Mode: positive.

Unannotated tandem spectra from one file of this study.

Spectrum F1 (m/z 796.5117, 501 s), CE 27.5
large (over 40%): 184.0728, 337.2723 | medium (10 to 40%): 69.3257, 338.2758

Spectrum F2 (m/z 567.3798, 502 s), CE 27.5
large (over 40%): 567.3789 | medium (10 to 40%): 226.9511

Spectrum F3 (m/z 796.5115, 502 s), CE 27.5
large (over 40%): 184.0731 | medium (10 to 40%): 68.9366, 98.3434

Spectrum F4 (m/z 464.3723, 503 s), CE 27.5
large (over 40%): 74.0963, 90.9764, 107.9667, 329.2418

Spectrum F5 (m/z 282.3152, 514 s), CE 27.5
large (over 40%): 282.3148 | small (up to 10%): 57.0699, 68.9449, 69.0696, 71.0850, 83.0854, 89.0595, 133.0855

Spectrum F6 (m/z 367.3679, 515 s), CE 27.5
large (over 40%): 282.3148

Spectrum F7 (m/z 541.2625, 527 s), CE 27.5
large (over 40%): 541.2635

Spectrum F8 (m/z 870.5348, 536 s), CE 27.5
large (over 40%): 69.0856, 93.0696, 184.0729, 385.2720, 386.2759, 387.2878, 388.2926

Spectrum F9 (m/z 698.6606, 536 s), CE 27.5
large (over 40%): 184.0732, 360.3225, 361.3259 | medium (10 to 40%): 98.3437

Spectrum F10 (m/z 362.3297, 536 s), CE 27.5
large (over 40%): 90.9765, 158.9639 | medium (10 to 40%): 226.9510

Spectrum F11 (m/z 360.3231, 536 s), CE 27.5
large (over 40%): 360.3230 | small (up to 10%): 129.0179

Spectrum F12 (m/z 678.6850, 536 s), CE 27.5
large (over 40%): 340.3490

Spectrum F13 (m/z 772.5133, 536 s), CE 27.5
large (over 40%): 184.0727, 337.2711 | medium (10 to 40%): 69.0633, 338.2768

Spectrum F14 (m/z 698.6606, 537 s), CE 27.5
large (over 40%): 69.0810, 184.0730, 360.3240, 361.3260

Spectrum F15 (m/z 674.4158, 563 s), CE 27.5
large (over 40%): 60.0557, 184.0730

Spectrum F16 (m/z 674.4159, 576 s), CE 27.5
large (over 40%): 60.0558, 184.0732

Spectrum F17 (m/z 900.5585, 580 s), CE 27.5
large (over 40%): 69.1275

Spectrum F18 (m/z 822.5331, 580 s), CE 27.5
large (over 40%): 184.0730 | medium (10 to 40%): 86.0962, 339.2887, 340.2916 | small (up to 10%): 124.9994, 385.2724, 386.2751

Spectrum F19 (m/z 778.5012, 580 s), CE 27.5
large (over 40%): 68.9412, 81.0698, 91.0540, 117.0697

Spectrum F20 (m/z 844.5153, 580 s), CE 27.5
large (over 40%): 69.1245, 98.3439, 120.9659, 184.0729

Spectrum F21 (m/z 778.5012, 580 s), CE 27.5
large (over 40%): 79.0541, 81.0697, 91.0539, 184.0731

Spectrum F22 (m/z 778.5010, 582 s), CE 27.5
large (over 40%): 69.0969, 81.0696

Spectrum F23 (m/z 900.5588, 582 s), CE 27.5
large (over 40%): 69.1585, 69.2302

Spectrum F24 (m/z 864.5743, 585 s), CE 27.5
large (over 40%): 361.2727, 389.3036 | medium (10 to 40%): 98.3443, 184.0732

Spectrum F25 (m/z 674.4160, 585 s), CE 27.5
large (over 40%): 60.0558, 68.9305, 184.0730 | medium (10 to 40%): 69.0799, 133.1009

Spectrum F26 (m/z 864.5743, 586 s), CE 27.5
large (over 40%): 184.0731, 361.2726, 389.3051

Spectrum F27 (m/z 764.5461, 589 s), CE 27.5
large (over 40%): 311.2581, 339.2885

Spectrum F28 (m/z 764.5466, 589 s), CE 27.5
large (over 40%): 311.2586

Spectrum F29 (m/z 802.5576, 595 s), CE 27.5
large (over 40%): 184.0732 | medium (10 to 40%): 69.1231

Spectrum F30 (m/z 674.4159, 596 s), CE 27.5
large (over 40%): 60.0558, 184.0730 | medium (10 to 40%): 60.0808, 133.1009
